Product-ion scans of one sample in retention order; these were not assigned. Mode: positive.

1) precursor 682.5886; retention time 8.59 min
strong (>30%): 227.2001 365.1343
medium (5-30%): 103.0789 171.1382 191.1245 197.2247 228.2132 331.2213 337.1027 352.2563 366.1359 399.2348 417.9205 448.9382 481.3233 619.7668 637.1326 663.4390 664.4841 665.5355 679.4296 679.5754 680.9851

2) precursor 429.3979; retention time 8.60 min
strong (>30%): 107.0855 117.0736 119.0858 121.1058 123.1224 131.0693 133.1029 135.0782 142.0826 145.0999 159.1205 196.1262 231.1783 261.0637 271.2020 366.9669 369.3396 380.3287 397.3541 411.3640 426.6718 427.2864 427.3145
medium (5-30%): 157.1055

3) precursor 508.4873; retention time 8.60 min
strong (>30%): 239.1471 491.4307
medium (5-30%): 113.1350 133.0869 169.1964 305.9042 311.2919 492.4312 493.4369
weak (<5%): 111.0427 112.1180 118.0899 149.0115 155.1827 157.0831 177.1187 177.1626 183.1318 198.2367 207.1037 217.1216 240.1446 284.9296 297.3195 299.2986 357.3155 365.1436 385.3680 386.3685 449.7957 466.4400 467.8013 476.3724 488.4022 489.3036

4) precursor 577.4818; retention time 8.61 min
strong (>30%): 115.1131 173.1550 568.9332 569.4382 571.4135
medium (5-30%): 115.0776 116.1174 117.0889 175.1327 214.1567 231.1955 233.1735 234.1805 269.7233 289.2372 298.7419 327.7674 328.2630 347.2794 356.7808 427.8099 465.3436 480.4026 569.7655 569.9369 570.4399 570.9259 571.9123 572.4122 574.4565

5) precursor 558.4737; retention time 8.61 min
strong (>30%): 108.0897 117.0905 121.1011 143.0843 175.1334 185.1281 193.1637 231.1751 233.1719 236.0614 269.2899 291.2154 298.2332 299.2675 309.2784 329.2521 365.1288 407.3315 411.3579 413.2619 471.4252 527.3939 543.4701 554.8867 556.4711

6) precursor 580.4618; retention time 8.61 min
strong (>30%): 568.9365 569.4373 569.9392 577.4445 577.9491 578.4506
medium (5-30%): 115.0757 115.1124 117.0898 173.1536 175.1333 231.1948 233.1748 234.1786 243.1721 269.7184 272.1923 289.2351 298.7361 570.4386 571.4130 571.9100 572.4094 578.9492
weak (<5%): 166.1482 251.1864 273.1994 463.3680

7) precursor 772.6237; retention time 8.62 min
strong (>30%): 115.1111 173.1533 231.1962 233.1786 269.7175 283.2572 298.7414 327.7619
medium (5-30%): 117.0900 175.1320 197.1716 235.2008 241.2119 270.2155 272.2014 290.2429 291.2196 299.2468 330.2387 330.7437 356.7813 357.7702 385.7956 407.3033 414.8308 444.3460 446.3342 456.6799 472.8529 541.4171 567.2531 579.9042 583.4381 665.4681 768.6613 770.5891

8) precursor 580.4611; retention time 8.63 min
strong (>30%): 568.9330 569.4348 577.4465 577.9487 578.4500
medium (5-30%): 115.1109 117.0920 173.1532 175.1337 214.1566 231.1947 233.1748 243.1765 269.7210 270.2224 272.1967 289.2354 298.7386 301.2174 569.9391 570.4387 571.4104 571.9139 572.4153 578.9520
weak (<5%): 174.1581 241.1974 299.2463 327.7612 330.2399 356.7867

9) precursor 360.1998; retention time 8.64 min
strong (>30%): 163.0758
medium (5-30%): 105.0336 164.0786
weak (<5%): 137.0935 153.0869 156.0977

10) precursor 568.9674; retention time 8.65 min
strong (>30%): 115.1116 173.1535 231.1954 233.1746
medium (5-30%): 116.1158 117.0899 174.1575 175.1324 214.1577 241.2004 243.1758 251.1871 269.7191 270.2221 272.1972 289.2341 291.2168 298.7396 299.2418 301.2191 301.7189 309.2236 327.7610 330.2384 330.7392 347.2785 356.7831 365.2906 385.7995 405.3249 482.3673 567.4125
weak (<5%): 232.1972 272.7001

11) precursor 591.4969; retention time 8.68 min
strong (>30%): 173.1541 582.9525 583.4580 587.9070 588.4155 588.9140 589.4149
medium (5-30%): 115.1118 214.1526 231.1999 250.8981 251.1595 274.1272 338.2269 348.2815 365.1551 366.1428 443.0058 455.3047 482.2268 569.4348 579.9058 580.3965 583.9574 588.7597 589.3784 589.9185

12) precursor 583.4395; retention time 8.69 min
strong (>30%): 579.9257 580.4279 580.9285
medium (5-30%): 115.1115 173.1534 243.1767 272.1964 301.2186 571.4113 571.9150 572.4156 581.4307 581.9301
weak (<5%): 185.1340 214.1546 231.1954 330.2400

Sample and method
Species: Homo sapiens
Acquired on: maXis
Material: skin swab
Title: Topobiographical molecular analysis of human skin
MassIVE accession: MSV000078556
